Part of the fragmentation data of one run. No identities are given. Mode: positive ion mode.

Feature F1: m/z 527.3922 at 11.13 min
{"mz": [527.392,469.387], "intensity": [100,1]}

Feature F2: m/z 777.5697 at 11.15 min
{"mz": [777.570,775.556], "intensity": [100,1]}

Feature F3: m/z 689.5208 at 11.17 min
{"mz": [689.521,687.497], "intensity": [100,1]}

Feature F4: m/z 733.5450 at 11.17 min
{"mz": [733.544], "intensity": [100]}

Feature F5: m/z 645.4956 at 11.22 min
{"mz": [645.495], "intensity": [100]}

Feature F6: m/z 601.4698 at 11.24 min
{"mz": [601.469], "intensity": [100]}

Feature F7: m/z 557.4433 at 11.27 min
{"mz": [557.443,557.372], "intensity": [100,1]}

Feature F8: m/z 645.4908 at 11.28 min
{"mz": [645.490,643.474], "intensity": [100,49]}

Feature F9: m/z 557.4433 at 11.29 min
{"mz": [557.443,557.377], "intensity": [100,1]}

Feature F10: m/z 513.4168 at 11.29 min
{"mz": [513.416], "intensity": [100]}

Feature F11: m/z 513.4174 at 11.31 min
{"mz": [513.417], "intensity": [100]}

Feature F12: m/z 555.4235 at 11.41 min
{"mz": [555.423,250.253,553.404,238.255], "intensity": [100,4,3,1]}

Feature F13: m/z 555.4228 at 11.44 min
{"mz": [555.422,280.264,281.267,250.254,262.253,298.277,238.252,263.243,553.396], "intensity": [100,9,8,5,4,4,4,2,2]}

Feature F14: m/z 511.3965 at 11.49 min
{"mz": [511.397,443.317], "intensity": [100,3]}

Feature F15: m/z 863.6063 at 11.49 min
{"mz": [863.606,859.648], "intensity": [100,3]}

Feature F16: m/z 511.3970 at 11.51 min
{"mz": [511.396], "intensity": [100]}

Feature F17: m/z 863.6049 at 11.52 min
{"mz": [863.608], "intensity": [100]}

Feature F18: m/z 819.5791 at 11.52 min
{"mz": [819.579], "intensity": [100]}

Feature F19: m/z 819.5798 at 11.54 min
{"mz": [819.579,816.639], "intensity": [100,1]}

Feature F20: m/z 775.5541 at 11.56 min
{"mz": [775.554,775.434,775.740], "intensity": [100,1,1]}

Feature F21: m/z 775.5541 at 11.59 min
{"mz": [775.554,775.394,774.443], "intensity": [100,1,1]}

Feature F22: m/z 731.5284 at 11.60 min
{"mz": [731.527], "intensity": [100]}

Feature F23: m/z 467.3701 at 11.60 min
{"mz": [467.370,466.537], "intensity": [100,11]}

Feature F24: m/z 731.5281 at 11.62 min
{"mz": [731.527], "intensity": [100]}

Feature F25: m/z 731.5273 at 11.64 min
{"mz": [731.527,728.585], "intensity": [100,1]}

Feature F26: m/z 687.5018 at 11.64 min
{"mz": [687.501], "intensity": [100]}

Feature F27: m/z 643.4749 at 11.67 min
{"mz": [643.475,283.263,311.295], "intensity": [100,4,1]}

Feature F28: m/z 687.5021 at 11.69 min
{"mz": [687.502,309.282,685.505], "intensity": [100,1,1]}

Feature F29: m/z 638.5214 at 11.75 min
{"mz": [283.264,309.279,284.267,311.295,636.588,255.231,310.281,638.522,281.249], "intensity": [100,17,12,11,9,8,7,5,3]}

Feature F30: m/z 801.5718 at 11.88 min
{"mz": [801.570,227.201], "intensity": [100,14]}

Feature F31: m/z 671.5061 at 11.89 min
{"mz": [671.508,669.967,668.500,311.286], "intensity": [100,5,5,4]}

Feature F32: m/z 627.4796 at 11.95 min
{"mz": [627.481,625.465], "intensity": [100,5]}

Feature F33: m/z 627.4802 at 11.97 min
{"mz": [627.481,625.451,199.170], "intensity": [100,3,2]}

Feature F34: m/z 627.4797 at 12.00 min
{"mz": [627.480,625.441], "intensity": [100,3]}

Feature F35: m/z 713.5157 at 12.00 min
{"mz": [713.517,133.086,311.299,227.199,177.113], "intensity": [100,5,4,4,4]}

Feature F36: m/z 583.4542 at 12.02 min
{"mz": [583.454,581.436], "intensity": [100,4]}

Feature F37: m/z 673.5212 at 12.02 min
{"mz": [673.522,671.500], "intensity": [100,6]}

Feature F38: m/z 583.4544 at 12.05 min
{"mz": [583.456,582.432], "intensity": [100,1]}

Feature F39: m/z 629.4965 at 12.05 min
{"mz": [629.496,627.481], "intensity": [100,5]}

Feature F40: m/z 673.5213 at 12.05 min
{"mz": [673.522,670.494,671.498], "intensity": [100,18,14]}

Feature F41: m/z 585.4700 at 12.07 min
{"mz": [585.470,583.455], "intensity": [100,63]}

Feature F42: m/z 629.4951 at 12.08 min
{"mz": [629.497,627.481], "intensity": [100,10]}

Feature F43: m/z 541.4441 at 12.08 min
{"mz": [541.445,539.426], "intensity": [100,6]}

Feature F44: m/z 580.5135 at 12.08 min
{"mz": [171.137,199.170,133.090], "intensity": [100,28,20]}

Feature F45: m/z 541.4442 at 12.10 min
{"mz": [541.444,539.426], "intensity": [100,46]}

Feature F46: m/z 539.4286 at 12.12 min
{"mz": [539.428], "intensity": [100]}

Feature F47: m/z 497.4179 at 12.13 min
{"mz": [497.418,495.570,494.566], "intensity": [100,11,10]}

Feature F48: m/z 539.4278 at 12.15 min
{"mz": [539.427], "intensity": [100]}

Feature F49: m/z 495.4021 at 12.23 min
{"mz": [495.402,494.565,495.567], "intensity": [100,19,9]}

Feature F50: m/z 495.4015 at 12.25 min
{"mz": [495.402,494.564,495.570], "intensity": [100,21,7]}

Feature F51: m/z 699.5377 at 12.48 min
{"mz": [699.539], "intensity": [100]}

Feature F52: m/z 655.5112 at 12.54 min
{"mz": [655.512], "intensity": [100]}

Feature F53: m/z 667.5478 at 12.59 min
{"mz": [667.549,665.536,629.369], "intensity": [100,18,5]}

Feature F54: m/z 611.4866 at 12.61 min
{"mz": [611.487,283.263,311.293], "intensity": [100,2,1]}

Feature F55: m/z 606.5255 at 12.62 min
{"mz": [227.201,228.204,199.168,323.256], "intensity": [100,17,15,10]}

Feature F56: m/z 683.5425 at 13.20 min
{"mz": [683.541], "intensity": [100]}

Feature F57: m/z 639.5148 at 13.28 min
{"mz": [639.515,311.294,283.263,312.297,284.268,309.280,637.509], "intensity": [100,15,13,4,2,2,1]}

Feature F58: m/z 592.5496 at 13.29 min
{"mz": [255.232,256.239], "intensity": [100,31]}

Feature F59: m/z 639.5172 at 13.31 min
{"mz": [639.517,283.264,311.295,312.298,284.265,309.282], "intensity": [100,12,10,2,2,1]}

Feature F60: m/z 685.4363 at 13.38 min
{"mz": [685.437,307.272], "intensity": [100,2]}

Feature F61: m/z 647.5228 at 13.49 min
{"mz": [647.523,283.264,645.486], "intensity": [100,8,6]}

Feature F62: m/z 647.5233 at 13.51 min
{"mz": [647.523,283.262,269.253], "intensity": [100,5,2]}

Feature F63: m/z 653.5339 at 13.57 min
{"mz": [653.533,651.555,297.280], "intensity": [100,30,4]}

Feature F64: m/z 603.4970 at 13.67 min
{"mz": [603.497,269.249,270.258,255.236], "intensity": [100,12,5,3]}

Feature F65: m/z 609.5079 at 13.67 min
{"mz": [609.507,607.523,283.265], "intensity": [100,10,3]}

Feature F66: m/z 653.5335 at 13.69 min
{"mz": [653.533,297.283,311.291], "intensity": [100,4,4]}

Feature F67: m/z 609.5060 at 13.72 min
{"mz": [609.506,607.525,283.262], "intensity": [100,15,5]}

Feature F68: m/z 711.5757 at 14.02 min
{"mz": [711.576,709.597], "intensity": [100,3]}

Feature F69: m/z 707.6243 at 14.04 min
{"mz": [283.263,284.270,255.231], "intensity": [100,44,38]}

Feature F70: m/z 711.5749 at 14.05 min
{"mz": [711.576,709.602], "intensity": [100,2]}

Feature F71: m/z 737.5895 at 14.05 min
{"mz": [737.589,310.286], "intensity": [100,5]}

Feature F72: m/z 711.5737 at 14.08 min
{"mz": [711.573,709.594], "intensity": [100,3]}

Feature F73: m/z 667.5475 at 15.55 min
{"mz": [667.547,311.294,309.281,312.299], "intensity": [100,20,6,5]}

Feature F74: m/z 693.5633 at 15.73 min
{"mz": [693.562,309.285], "intensity": [100,3]}

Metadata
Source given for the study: Homo sapiens
Instrument: maXis
Material: child mattress dust
Health: asthma
Dataset: Mattress Dust
MassIVE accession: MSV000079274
